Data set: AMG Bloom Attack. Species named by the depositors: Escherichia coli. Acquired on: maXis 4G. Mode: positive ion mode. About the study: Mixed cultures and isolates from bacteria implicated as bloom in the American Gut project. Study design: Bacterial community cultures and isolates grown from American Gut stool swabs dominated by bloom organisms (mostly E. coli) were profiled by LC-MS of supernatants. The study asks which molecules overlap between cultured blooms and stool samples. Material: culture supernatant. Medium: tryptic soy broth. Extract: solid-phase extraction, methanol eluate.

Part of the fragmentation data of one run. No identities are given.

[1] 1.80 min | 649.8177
101.0688 <6> 110.0699 <11> 155.0905 <7> 166.0593 <7> 176.0799 <8> 193.1072 <9> 207.1242 <6> 217.1174 <42> 221.1028 <24> 235.1196 <12> 266.1224 <9> 278.1429 <6> 285.1007 <19> 294.1172 <5> 310.1412 <8> 314.1702 <100> 315.1728 <15> 332.6514 <5> 349.1581 <10> 363.1793 <10> 388.1718 <8> 413.1584 <16> 493.2345 <21> 493.7364 <12> 541.7609 <16> 542.2617 <8> 617.8179 <5> 649.8166 <95>

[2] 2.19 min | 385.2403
84.0782 <3> 86.0942 <17> 110.0690 <7> 116.0673 <4> 127.0841 <34> 155.0790 <43> 169.1321 <3> 171.1098 <4> 183.1465 <3> 215.1361 <100> 216.1392 <9> 240.1678 <12> 268.1621 <19> 272.1566 <35> 273.1573 <4> 339.2354 <4> 385.2401 <15>

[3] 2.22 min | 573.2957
86.0924 <2> 110.0663 <4> 112.0826 <6> 115.0813 <2> 116.0648 <3> 120.0751 <13> 127.0816 <5> 155.0758 <9> 169.1019 <11> 197.0961 <4> 198.1162 <3> 214.1227 <2> 215.1316 <4> 216.0905 <4> 217.0744 <2> 217.1256 <12> 226.1114 <4> 244.1198 <2> 245.1206 <12> 314.1580 <3> 331.1506 <12> 385.2329 <4> 413.2177 <4> 428.1978 <11> 429.2032 <3> 476.2509 <3> 556.2724 <3> 573.2947 <100>

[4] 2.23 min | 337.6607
84.0389 <7> 130.0415 <19> 136.0669 <13> 143.1093 <77> 144.1116 <7> 147.0676 <22> 171.1030 <20> 227.0895 <11> 233.1154 <22> 244.1157 <100> 245.1184 <11> 261.1082 <13> 268.1503 <5>

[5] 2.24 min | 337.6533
84.0367 <6> 130.0387 <16> 136.0645 <9> 143.1059 <70> 144.1093 <5> 147.0641 <17> 171.0992 <16> 227.0844 <10> 233.1106 <19> 244.1102 <100> 245.1131 <10> 261.1033 <14> 268.1452 <5>

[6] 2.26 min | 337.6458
84.0349 <8> 130.0361 <15> 136.0611 <11> 143.1030 <73> 144.1075 <5> 147.0610 <21> 171.0953 <18> 227.0799 <11> 233.1053 <16> 234.1073 <4> 244.1048 <100> 245.1079 <11> 261.0978 <13> 268.1393 <5>

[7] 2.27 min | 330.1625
84.0694 <7> 86.0851 <30> 100.0993 <7> 104.0393 <7> 118.0715 <7> 128.0905 <100> 129.0897 <8> 139.1046 <4> 157.1136 <7> 167.0972 <8> 173.1058 <3> 175.0720 <6> 175.0854 <7> 185.1060 <13> 185.1427 <16> 195.0893 <19> 203.0599 <3> 213.0973 <37> 213.1336 <7> 214.1001 <4> 217.0920 <32> 244.1381 <6> 284.1624 <6> 330.1623 <20>

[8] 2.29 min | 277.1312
84.0309 <61> 84.0677 <12> 86.0832 <75> 87.0865 <6> 98.0441 <8> 101.0552 <10> 102.0399 <6> 115.0676 <10> 116.0526 <4> 126.0370 <4> 129.0823 <5> 130.0308 <65> 131.0342 <4> 147.0548 <26> 169.1090 <28> 170.1066 <4> 183.1225 <46> 190.1112 <10> 197.0997 <19> 197.1361 <7> 198.1008 <4> 211.1140 <100> 212.1153 <13> 215.1083 <8> 227.0707 <45> 228.0756 <7> 244.0940 <68> 245.0961 <9>

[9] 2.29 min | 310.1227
84.0317 <8> 84.0671 <22> 86.0829 <14> 104.0372 <83> 105.0404 <4> 110.0551 <6> 116.0520 <13> 120.0630 <27> 129.0826 <20> 130.0315 <8> 130.0680 <9> 147.0909 <20> 155.0949 <5> 156.0532 <5> 183.1215 <7> 199.0877 <7> 201.0916 <6> 203.0899 <5> 211.1139 <5> 217.1028 <19> 226.1235 <12> 238.0960 <7> 244.1299 <100> 245.1166 <18> 251.0847 <11> 279.0748 <10> 286.1246 <10> 310.1233 <7>

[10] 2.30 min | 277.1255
84.0289 <49> 84.0662 <8> 86.0814 <84> 98.0402 <8> 101.0537 <11> 107.0294 <26> 110.0522 <14> 115.0649 <11> 116.0524 <9> 120.0600 <69> 121.0654 <12> 129.0778 <9> 130.0273 <69> 136.0520 <61> 147.0508 <14> 169.1062 <21> 171.0877 <7> 183.1188 <48> 197.0961 <11> 198.0986 <8> 204.1024 <12> 211.1082 <100> 212.1170 <10> 227.0662 <35> 244.0886 <69> 245.0960 <13> 249.1185 <9> 264.1678 <8>

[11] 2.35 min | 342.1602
86.0751 <14> 183.1064 <12> 211.0950 <13> 229.1017 <100> 230.1052 <11> 342.1596 <23>

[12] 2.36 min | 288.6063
86.0736 <25> 95.0350 <3> 110.0424 <100> 111.0450 <5> 116.0404 <77> 117.0433 <4> 138.0309 <4> 161.0683 <5> 178.0888 <24> 179.0914 <3> 206.0762 <4> 223.0989 <41> 224.1015 <5> 251.0869 <45> 252.0890 <7>

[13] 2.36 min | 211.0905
86.0729 <10> 98.0327 <4> 113.0412 <1> 114.0617 <2> 127.0546 <1> 137.0357 <1> 138.0917 <5> 153.0296 <1> 154.0337 <11> 155.0376 <2> 155.1154 <3> 167.1129 <1> 183.1030 <12> 184.1050 <1> 194.0681 <1> 211.0908 <100>

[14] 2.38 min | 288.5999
83.0366 <3> 86.0715 <26> 110.0399 <100> 111.0416 <6> 116.0378 <79> 117.0407 <4> 138.0269 <4> 161.0643 <5> 178.0846 <25> 223.0938 <38> 224.0954 <5> 251.0814 <45> 252.0841 <7>

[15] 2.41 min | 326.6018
84.0167 <5> 86.0683 <38> 110.0348 <5> 115.0488 <4> 116.0328 <17> 118.0461 <5> 120.0414 <5> 128.0648 <45> 130.0079 <11> 147.0286 <15> 148.0111 <4> 157.0831 <4> 169.0804 <21> 175.0508 <4> 185.0705 <5> 185.1052 <37> 195.0512 <7> 197.0650 <13> 209.0364 <9> 211.0773 <4> 213.0564 <13> 213.0924 <15> 217.0505 <16> 227.0292 <13> 244.0514 <100> 245.0521 <15> 310.1122 <16> 323.0896 <6>

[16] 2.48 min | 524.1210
86.0588 <17> 116.0201 <27> 169.0608 <78> 170.0639 <8> 183.0718 <4> 185.0853 <24> 197.0440 <100> 198.0465 <10> 211.0540 <6> 213.0689 <24> 214.0708 <3> 215.0471 <9> 229.0568 <3> 310.0804 <36> 311.0840 <6> 312.0589 <100> 313.0620 <17> 326.0686 <4> 381.1244 <11> 409.1076 <32> 410.1095 <7> 425.0959 <6> 524.1179 <8>

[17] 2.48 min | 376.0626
86.0590 <6> 120.0285 <41> 121.0307 <4> 217.0406 <22> 218.0444 <3> 229.0570 <100> 230.0600 <9> 245.0239 <20> 376.0630 <34>

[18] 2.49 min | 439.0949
86.0567 <38> 98.0149 <5> 116.0176 <25> 125.9970 <4> 183.0668 <59> 184.0690 <6> 211.0493 <100> 212.0513 <11> 229.0515 <41> 230.0552 <5> 296.1007 <4> 324.0831 <60> 325.0858 <10> 326.0619 <33> 327.0635 <5> 439.0950 <87>

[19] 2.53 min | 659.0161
86.0533 <3> 120.0206 <16> 141.0322 <18> 169.0133 <15> 183.0224 <4> 183.0590 <4> 199.0102 <15> 200.0412 <4> 215.0321 <6> 217.0259 <8> 226.9909 <14> 229.0044 <7> 229.0417 <5> 230.0027 <3> 244.0090 <6> 245.0049 <9> 247.0071 <3> 298.0083 <4> 316.0118 <6> 326.0116 <3> 341.0142 <8> 344.0120 <52> 345.0143 <7> 491.0068 <9> 492.0101 <2> 541.9941 <3> 588.0133 <3> 659.0151 <100>

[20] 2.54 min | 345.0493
86.0525 <27> 110.0154 <100> 111.0177 <6> 116.0120 <34> 137.9966 <5> 165.9775 <8> 178.0448 <33> 179.0463 <5> 183.0567 <7> 206.0254 <6> 211.0380 <4> 217.0409 <7> 223.0438 <55> 224.0463 <6> 229.0401 <76> 230.0433 <11> 234.0079 <5> 251.0253 <94> 252.0280 <12> 319.0531 <4> 324.0669 <3>

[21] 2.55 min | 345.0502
86.0524 <30> 110.0159 <100> 111.0179 <8> 116.0119 <35> 137.9969 <6> 165.9770 <5> 178.0447 <29> 183.0569 <6> 206.0254 <3> 211.0387 <4> 217.0425 <9> 223.0446 <49> 224.0467 <5> 229.0415 <76> 230.0431 <9> 234.0078 <5> 251.0257 <90> 252.0283 <13> 319.0560 <3>

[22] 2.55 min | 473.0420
120.0204 <5> 217.0254 <15> 229.0409 <100> 230.0435 <11> 245.0064 <11> 376.0370 <6> 473.0419 <8>

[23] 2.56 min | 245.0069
98.0095 <11> 103.0039 <2> 105.0175 <2> 120.0203 <52> 121.0225 <3> 130.9849 <2> 152.9891 <2> 153.9965 <34> 155.0003 <2> 172.0260 <3> 217.0247 <9> 218.0288 <2> 245.0071 <100>

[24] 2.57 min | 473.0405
120.0204 <7> 217.0252 <14> 229.0405 <100> 230.0434 <11> 245.0062 <11> 376.0353 <7> 473.0406 <8>

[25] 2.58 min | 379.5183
84.0012 <17> 86.0522 <11> 102.0028 <59> 118.0263 <100> 120.0195 <29> 141.0312 <18> 143.0451 <55> 169.0132 <13> 169.0483 <8> 171.0260 <47> 183.0207 <16> 185.0719 <9> 194.0259 <9> 197.0262 <10> 199.0069 <28> 217.0244 <80> 218.0275 <13> 226.9883 <60> 229.0041 <26> 229.0421 <9> 244.0045 <12> 245.0050 <75> 246.0083 <11> 268.0307 <46> 316.0044 <12> 326.0061 <17> 344.0096 <81> 345.0126 <15>

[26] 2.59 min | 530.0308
120.0193 <6> 127.0216 <22> 155.0026 <25> 229.0393 <100> 230.0416 <15> 274.0172 <5> 283.9952 <4> 301.9976 <15> 376.0338 <11> 399.0022 <5> 530.0309 <20>

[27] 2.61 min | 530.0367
120.0212 <5> 127.0234 <15> 155.0045 <20> 229.0418 <100> 230.0443 <11> 274.0186 <4> 302.0013 <10> 376.0376 <7> 399.0064 <3> 530.0373 <15>

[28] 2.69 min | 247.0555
86.0652 <4> 91.0233 <12> 98.0269 <6> 105.0316 <4> 112.9929 <18> 113.9976 <6> 117.0290 <7> 120.0348 <67> 121.0402 <10> 128.0139 <5> 148.0337 <6> 151.0280 <5> 158.0293 <3> 174.0269 <6> 174.0671 <10> 190.0231 <4> 201.0270 <6> 202.0478 <7> 203.0561 <9> 207.0235 <6> 215.0040 <3> 219.0671 <29> 247.0549 <100>

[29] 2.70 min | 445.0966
86.0665 <8> 91.0230 <4> 116.0306 <4> 119.0075 <5> 120.0400 <10> 127.0430 <11> 136.0298 <100> 137.0322 <7> 155.0289 <16> 183.0886 <3> 217.0612 <23> 218.0611 <3> 229.0779 <57> 230.0785 <8> 235.0656 <63> 236.0704 <10> 245.0471 <22> 263.0508 <18> 286.0813 <13> 337.1106 <3> 360.0723 <6> 383.1017 <60> 384.1036 <15> 399.0697 <35> 400.0733 <10>

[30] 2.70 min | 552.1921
86.0661 <17> 98.0259 <3> 183.0880 <25> 184.0882 <3> 211.0737 <36> 229.0786 <100> 230.0363 <7> 230.0822 <11> 324.1211 <32> 325.1218 <5> 342.1241 <11> 439.1452 <6> 552.1923 <93>
